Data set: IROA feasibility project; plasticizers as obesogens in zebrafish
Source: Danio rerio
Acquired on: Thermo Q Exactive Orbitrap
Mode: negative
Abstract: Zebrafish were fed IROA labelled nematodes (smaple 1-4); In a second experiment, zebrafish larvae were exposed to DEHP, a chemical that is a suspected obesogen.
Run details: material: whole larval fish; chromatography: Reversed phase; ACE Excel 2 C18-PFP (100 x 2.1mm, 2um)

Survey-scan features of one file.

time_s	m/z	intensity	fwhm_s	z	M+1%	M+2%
42	138.915	2.9e4	2	-	-	-
42	322.889	2.4e4	1	-	-	-
42	245.057	2.2e4	1	-	-	-
42	307.059	2.1e4	1	-	-	-
42	191.020	1.5e5	2	-	-	-
42	147.030	1.4e5	2	-	-	-
42	214.049	1.2e5	2	-	-	-
42	189.989	1.1e5	2	-	-	-
42	129.019	7.8e4	3	-	-	-
42	230.006	5.7e4	2	-	-	-
42	260.889	4.3e4	2	-	-	-
42	118.987	4.2e4	3	-	-	-
42	268.870	4.1e4	1	-	-	-
42	138.031	3.6e4	1	-	-	-
42	256.955	2.6e4	2	-	-	-
42	218.078	2.5e4	2	-	-	-
42	76.958	2.4e4	2	-	-	-
42	218.896	1.8e4	1	-	-	-
42	100.988	1.5e5	2	-	-	-
42	88.965	1.2e5	4	-	-	-
42	206.870	1.1e5	2	-	-	-
42	179.029	5.4e4	1	-	-	-
42	90.018	4.5e4	1	-	-	-
42	191.986	3.7e4	3	-	-	-
42	193.035	2.9e4	2	-	-	-
42	265.020	2.8e4	2	-	-	-
42	261.001	2.7e4	2	-	-	-
43	196.037	1.4e5	2	-	-	-
43	318.975	6.6e4	2	-	-	-
43	229.012	5.3e4	3	-	-	-
43	270.938	5.0e4	1	-	-	-
43	125.011	2.6e4	2	-	-	-
43	222.842	2.3e4	2	-	-	-
43	257.819	2.2e4	1	-	-	-
43	249.039	2.0e4	2	-	-	-
43	288.950	1.3e5	1	-	-	-
43	301.013	8.9e4	1	-	-	-
43	146.867	8.5e4	2	-	-	-
43	161.057	8.0e4	3	-	-	-
43	181.038	7.3e4	2	-	-	-
43	198.888	6.0e4	2	-	-	-
43	316.984	5.6e4	2	-	-	-
43	269.051	4.9e4	3	-	-	-
43	209.976	4.8e4	1	-	-	-
43	243.038	4.5e4	2	-	-	-
43	200.885	4.1e4	2	-	-	-
43	158.892	3.6e4	2	-	-	-
43	168.990	3.2e4	2	-	-	-
43	272.054	3.2e4	2	-	-	-
43	148.863	2.7e4	2	-	-	-
43	183.036	2.7e4	1	-	-	-
43	260.969	2.7e4	1	-	-	-
43	101.007	2.5e4	3	-	-	-
43	254.962	2.4e4	2	-	-	-
43	254.904	2.2e4	1	-	-	-
43	255.822	2.1e4	1	-	-	-
43	189.998	1.9e4	2	-	-	-
43	89.075	1.3e5	3	-	-	-
43	256.975	1.3e5	2	-	-	-
43	295.047	1.2e5	1	-	-	-
43	193.816	1.2e5	2	-	-	-
43	278.980	1.0e5	2	-	-	-
43	164.836	9.7e4	2	-	-	-
43	178.834	7.6e4	1	-	-	-
43	126.903	5.7e4	2	-	-	-
43	127.051	4.7e4	2	-	-	-
43	276.040	4.3e4	1	-	-	-
43	217.047	3.8e4	1	-	-	-
43	170.974	3.6e4	1	-	-	-
43	260.981	3.0e4	1	-	-	-
43	128.901	3.0e4	2	-	-	-
43	277.984	2.5e4	1	-	-	-
43	205.953	2.4e4	2	-	-	-
43	249.065	2.1e4	1	-	-	-
43	682.730	1.9e4	2	-	-	-
43	215.996	6.5e4	5	-	-	-
43	78.918	6.2e4	2	-	-	-
43	168.043	5.5e4	2	-	-	-
43	148.990	5.4e4	4	-	-	-
43	258.971	4.5e4	4	-	-	-
43	223.036	4.1e4	1	-	-	-
43	162.912	3.2e4	2	-	-	-
43	236.969	3.0e4	1	-	-	-
43	239.008	1.5e5	3	-	-	-
43	89.009	1.4e5	3	-	-	-
43	310.992	1.2e5	2	-	-	-
43	87.008	5.8e4	5	-	-	-
43	208.917	5.6e4	4	-	-	-
43	136.932	5.2e4	3	-	-	-
43	172.830	2.7e4	2	-	-	-
43	212.962	2.3e4	2	-	-	-
44	174.986	1.5e5	2	-	-	-
44	139.997	7.4e4	1	-	-	-
44	245.043	6.4e4	2	-	-	-
44	223.045	5.7e4	2	-	-	-
44	142.991	5.5e4	1	-	-	-
44	188.984	4.9e4	4	-	-	-
44	141.995	3.2e4	1	-	-	-
44	190.002	1.4e5	4	-	-	-
44	217.997	8.7e4	2	-	-	-
44	166.924	7.1e4	2	-	-	-
44	88.902	5.7e4	2	-	-	-
44	71.013	5.0e4	2	-	-	-
44	228.064	4.7e4	2	-	-	-
44	103.001	3.2e4	2	-	-	-
44	131.035	3.1e4	2	-	-	-
44	332.975	3.1e4	2	-	-	-
44	170.833	2.8e4	2	-	-	-
44	126.000	2.8e4	2	-	-	-
44	181.072	2.7e4	2	-	-	-
44	125.873	2.5e4	2	-	-	-
44	184.006	2.3e4	3	-	-	-
44	168.836	2.2e4	3	-	-	-
44	257.039	2.2e4	3	-	-	-
44	263.000	2.0e4	1	-	-	-
44	226.928	2.0e4	2	-	-	-
44	273.986	1.3e5	2	-	-	-
44	113.988	1.3e5	3	-	-	-
44	218.993	1.0e5	2	-	-	-
44	119.035	9.6e4	3	-	-	-
44	113.024	8.4e4	2	-	-	-
44	173.990	7.6e4	2	-	-	-
44	219.027	7.2e4	2	-	-	-
44	263.034	6.6e4	2	-	-	-
44	241.012	5.5e4	5	-	-	-
44	181.917	5.4e4	2	-	-	-
44	244.015	5.0e4	2	-	-	-
44	283.014	4.9e4	2	-	-	-
44	242.009	4.6e4	2	-	-	-
44	130.996	4.5e4	1	-	-	-
44	185.972	4.5e4	2	-	-	-
44	147.008	4.3e4	2	-	-	-
44	204.005	4.0e4	1	-	-	-
44	213.049	3.7e4	2	-	-	-
44	305.048	3.5e4	1	-	-	-
44	139.980	3.4e4	1	-	-	-
44	192.996	2.9e4	1	-	-	-
44	248.986	2.7e4	2	-	-	-
44	130.000	2.6e4	1	-	-	-
44	102.005	2.5e4	1	-	-	-
44	140.967	2.5e4	2	-	-	-
44	260.046	2.4e4	1	-	-	-
44	172.990	2.2e4	3	-	-	-
44	217.000	2.1e4	2	-	-	-
44	137.006	2.0e4	1	-	-	-
44	279.012	2.0e4	2	-	-	-
44	183.914	1.9e4	2	-	-	-
44	181.013	1.9e4	2	-	-	-
44	221.026	1.9e4	1	-	-	-
44	119.947	1.5e5	2	-	-	-
44	140.976	1.3e5	2	-	-	-
44	160.990	1.3e5	2	-	-	-
44	104.020	1.3e5	2	-	-	-
44	262.038	1.1e5	2	-	-	-
44	179.014	1.0e5	2	-	-	-
44	131.013	1.0e5	2	-	-	-
44	195.051	1.0e5	3	-	-	-
44	234.008	9.4e4	3	-	-	-
44	248.024	9.2e4	2	-	-	-
44	249.020	8.8e4	1	-	-	-
44	101.024	8.6e4	4	-	-	-
44	143.035	8.3e4	3	-	-	-
44	221.009	7.6e4	2	-	-	-
44	172.005	7.3e4	4	-	-	-
44	158.991	7.2e4	2	-	-	-
44	130.018	7.0e4	2	-	-	-
44	178.017	7.0e4	2	-	-	-
44	159.009	6.9e4	1	-	-	-
44	175.009	6.6e4	2	-	-	-
44	261.041	6.0e4	2	-	-	-
44	200.009	5.8e4	2	-	-	-
44	306.045	5.6e4	1	-	-	-
44	216.012	5.5e4	3	-	-	-
44	158.012	5.3e4	2	-	-	-
44	107.012	5.3e4	2	-	-	-
44	159.993	4.1e4	2	-	-	-
44	257.025	3.6e4	3	-	-	-
44	106.016	3.5e4	2	-	-	-
44	249.001	3.4e4	2	-	-	-
44	186.039	3.2e4	2	-	-	-
44	151.022	3.1e4	1	-	-	-
44	307.041	3.0e4	1	-	-	-
44	116.004	2.8e4	1	-	-	-
44	149.046	2.6e4	3	-	-	-
44	118.992	2.6e4	9	-	-	-
44	209.066	2.4e4	1	-	-	-
44	292.073	2.4e4	1	-	-	-
44	304.052	2.2e4	1	-	-	-
44	223.022	2.1e4	1	-	-	-
44	152.019	2.1e4	2	-	-	-
45	289.020	1.4e5	2	-	-	-
45	117.000	1.2e5	2	-	-	-
45	230.975	1.1e5	2	-	-	-
45	152.996	9.4e4	2	-	-	-
45	128.035	7.5e4	3	-	-	-
45	135.007	5.3e4	2	-	-	-
45	242.051	4.9e4	2	-	-	-
45	220.012	4.7e4	2	-	-	-
45	121.944	4.4e4	2	-	-	-
45	288.023	4.2e4	2	-	-	-
45	109.008	3.9e4	2	-	-	-
45	163.005	3.8e4	2	-	-	-
45	181.947	3.5e4	2	-	-	-
45	272.990	3.0e4	2	-	-	-
45	190.020	2.7e4	2	-	-	-
45	124.991	2.7e4	2	-	-	-
45	175.020	2.5e4	1	-	-	-
45	316.012	2.3e4	1	-	-	-
45	275.019	2.1e4	5	-	-	-
45	218.976	2.1e4	2	-	-	-
45	285.999	1.9e4	2	-	-	-
45	125.024	1.9e4	2	-	-	-
45	186.969	1.2e5	1	-	-	-
45	235.004	9.3e4	3	-	-	-
45	279.926	7.1e4	3	-	-	-
45	231.024	6.7e4	2	-	-	-
45	229.980	5.2e4	2	-	-	-
45	229.998	4.9e4	2	-	-	-
45	161.007	4.6e4	2	-	-	-
45	157.995	3.7e4	2	-	-	-
45	134.011	3.1e4	1	-	-	-
45	102.056	3.0e4	2	-	-	-
45	261.005	2.3e4	1	-	-	-
45	253.005	2.0e4	1	-	-	-
45	181.938	1.9e4	2	-	-	-
45	177.980	9.0e4	2	-	-	-
45	213.018	8.4e4	4	-	-	-
45	346.090	7.7e4	2	1	11	-
45	258.023	7.6e4	3	-	-	-
45	319.090	5.4e4	2	-	-	-
45	168.027	4.0e4	3	-	-	-
45	232.093	3.8e4	2	-	-	-
45	168.013	2.9e4	2	-	-	-
45	187.024	2.3e4	2	-	-	-
45	212.022	2.0e4	3	-	-	-
45	206.016	1.9e4	1	-	-	-
45	324.092	1.3e5	3	1	18	-
45	101.980	1.2e5	2	-	-	-
45	302.100	1.2e5	2	1	13	-
45	214.014	1.0e5	3	-	-	-
45	214.033	7.8e4	3	-	-	-
45	225.926	6.5e4	2	-	-	-
45	191.017	4.9e4	2	-	-	-
45	252.927	4.5e4	2	-	-	-
45	159.965	2.8e4	2	-	-	-
45	189.930	2.6e4	3	-	-	-
45	207.012	2.4e4	1	-	-	-
45	213.997	2.0e4	3	-	-	-
45	196.986	1.9e4	3	-	-	-
45	235.023	1.9e4	2	-	-	-
45	180.941	1.9e4	2	-	-	-
46	232.013	1.2e5	2	-	-	-
46	188.006	9.1e4	1	-	-	-
46	235.936	6.5e4	2	-	-	-
46	277.015	6.1e4	2	-	-	-
46	276.018	5.3e4	2	-	-	-
46	94.980	5.2e4	3	-	-	-
46	152.002	4.3e4	2	-	-	-
46	163.025	3.7e4	2	-	-	-
46	207.918	3.1e4	1	-	-	-
46	214.880	3.1e4	2	-	-	-
46	219.062	2.7e4	2	-	-	-
46	215.927	2.0e4	2	-	-	-
46	205.903	1.9e4	2	-	-	-
46	278.015	3.1e4	3	-	-	-
46	285.943	1.9e4	2	-	-	-
46	121.012	1.9e4	3	-	-	-
46	232.026	6.3e4	3	1	25	-
46	259.934	2.9e4	2	-	-	-
46	242.078	2.8e4	4	-	-	-
46	200.017	2.6e4	2	-	-	-
46	135.030	7.3e4	5	-	-	-
46	131.082	7.1e4	3	-	-	-
46	196.976	1.9e4	3	-	-	-
46	138.971	3.2e4	2	-	-	-
46	187.861	3.2e4	3	-	-	-
46	293.996	2.4e4	1	-	-	-
46	506.155	1.9e4	1	-	-	-
47	205.083	6.0e4	2	-	-	-
47	100.988	3.5e4	1	-	-	-
47	189.858	2.2e4	1	-	-	-
47	127.015	2.1e4	1	-	-	-
47	377.086	1.0e5	3	-	-	-
47	221.066	4.7e4	3	-	-	-
47	455.101	5.9e4	3	1	25	15
47	379.083	3.5e4	3	-	-	-
47	281.087	2.9e4	3	-	-	-
47	385.098	2.7e4	2	-	-	-
47	439.085	2.5e4	2	-	-	-
47	354.061	1.2e5	3	1	13	-
47	398.094	8.4e4	2	1	18	-
47	231.978	7.9e4	6	-	-	-
47	189.021	7.6e4	2	-	-	-
47	277.984	2.8e4	4	-	-	-
47	260.969	2.7e4	3	-	-	-
47	420.077	2.5e4	2	-	-	-
47	376.043	1.9e4	2	-	-	-
47	263.077	1.9e4	2	-	-	-
47	111.020	1.9e4	4	-	-	-
48	278.980	1.1e5	4	-	-	-
48	170.974	4.7e4	4	-	-	-
48	166.975	3.0e4	2	-	-	-
48	126.905	2.7e4	2	-	-	-
48	378.088	2.3e4	2	-	-	-
48	160.842	2.0e4	2	-	-	-
48	88.899	1.4e5	1	-	-	-
48	89.074	1.3e5	1	-	-	-
48	376.085	3.8e4	2	-	-	-
48	88.965	1.5e5	6	-	-	-
48	203.067	2.6e4	2	-	-	-
48	197.963	1.8e4	2	-	-	-
48	115.015	3.9e4	10	-	-	-
48	222.947	2.5e4	2	-	-	-
48	162.077	8.3e4	2	-	-	-
48	134.990	7.0e4	3	-	-	-
48	167.932	4.2e4	2	-	-	-
48	136.932	2.3e4	2	-	-	-
48	310.931	1.9e4	2	-	-	-
49	99.019	2.7e4	3	-	-	-
49	206.067	1.9e4	2	-	-	-
49	84.951	6.1e4	2	-	-	-
49	149.009	3.8e4	8	-	-	-
49	97.004	3.0e4	8	-	-	-
49	138.031	2.6e4	8	-	-	-
49	159.004	2.4e4	2	-	-	-
49	221.031	9.1e4	3	-	-	-
49	207.014	3.0e4	3	-	-	-
49	131.035	2.3e4	4	-	-	-
49	256.902	2.0e4	4	-	-	-
50	105.019	1.4e5	2	-	-	-
50	175.072	7.6e4	3	-	-	-
50	189.088	2.8e4	2	-	-	-
50	264.963	2.1e4	2	-	-	-
50	89.010	1.4e5	6	-	-	-
50	87.003	7.0e4	2	-	-	-
50	101.007	2.7e4	4	-	-	-
50	86.007	2.7e4	2	-	-	-
50	215.022	2.5e4	2	-	-	-
50	639.165	3.5e4	3	-	-	-
50	591.138	2.6e4	3	-	-	-
50	173.007	2.5e4	2	-	-	-
50	471.134	2.1e4	3	-	-	-
51	296.098	8.3e4	3	1	8	-
51	386.094	2.3e4	1	-	-	-
51	193.035	3.7e4	3	-	-	-
51	601.136	3.7e4	4	-	-	-
51	425.130	2.2e4	3	-	-	-
51	539.140	1.3e5	4	1	22	37
51	661.142	4.1e4	4	-	-	-
51	633.121	2.2e4	3	-	-	-
51	547.152	4.3e4	3	1	13	-
51	177.040	2.0e4	4	-	-	-
52	88.965	1.4e5	9	-	-	-
52	100.988	6.3e4	6	-	-	-
52	705.137	3.5e4	4	-	-	-
52	439.120	2.2e4	3	-	-	-
52	212.967	2.1e4	8	-	-	-
52	607.124	1.9e4	3	-	-	-
52	604.172	1.9e4	3	-	-	-
52	117.019	1.9e4	4	-	-	-
52	182.013	5.1e4	3	-	-	-
52	455.100	4.4e4	2	-	-	-
52	618.155	3.8e4	3	1	36	-
52	127.999	2.0e4	3	-	-	-
52	379.083	1.8e4	2	-	-	-
52	377.086	6.0e4	3	-	-	-
52	383.119	3.4e4	4	-	-	-
52	142.996	2.1e4	3	-	-	-
52	246.109	6.9e4	3	-	-	-
52	145.061	2.9e4	2	-	-	-
53	159.077	4.0e4	2	-	-	-
53	186.986	2.1e4	2	-	-	-
53	637.251	2.6e4	1	-	-	-
53	233.077	4.8e4	2	-	-	-
53	606.076	4.3e4	3	1	18	-
53	146.009	2.6e4	3	-	-	-
53	634.228	2.3e4	2	-	-	-
53	343.995	4.8e4	2	1	33	-
53	203.019	3.6e4	3	-	-	-
53	188.021	2.7e4	2	-	-	-
53	191.040	2.5e4	2	-	-	-
53	160.061	2.1e4	1	-	-	-
54	263.038	6.4e4	2	-	-	-
54	260.020	6.1e4	2	-	-	-
54	352.088	2.8e4	2	-	-	-
54	262.092	2.3e4	2	-	-	-
54	286.131	2.1e4	1	-	-	-
54	221.031	5.8e4	2	-	-	-
54	245.057	5.7e4	2	-	-	-
54	210.972	4.1e4	10	-	-	-
54	242.039	6.0e4	2	-	-	-
54	100.988	6.3e4	3	-	-	-
54	230.975	2.1e4	3	-	-	-
55	203.067	2.2e4	2	-	-	-
55	170.974	2.1e4	4	-	-	-
55	88.899	1.3e5	3	-	-	-
55	189.088	2.6e4	3	-	-	-
55	152.978	4.5e4	63	-	-	-
55	157.037	3.6e4	2	-	-	-
55	189.999	1.8e4	3	-	-	-
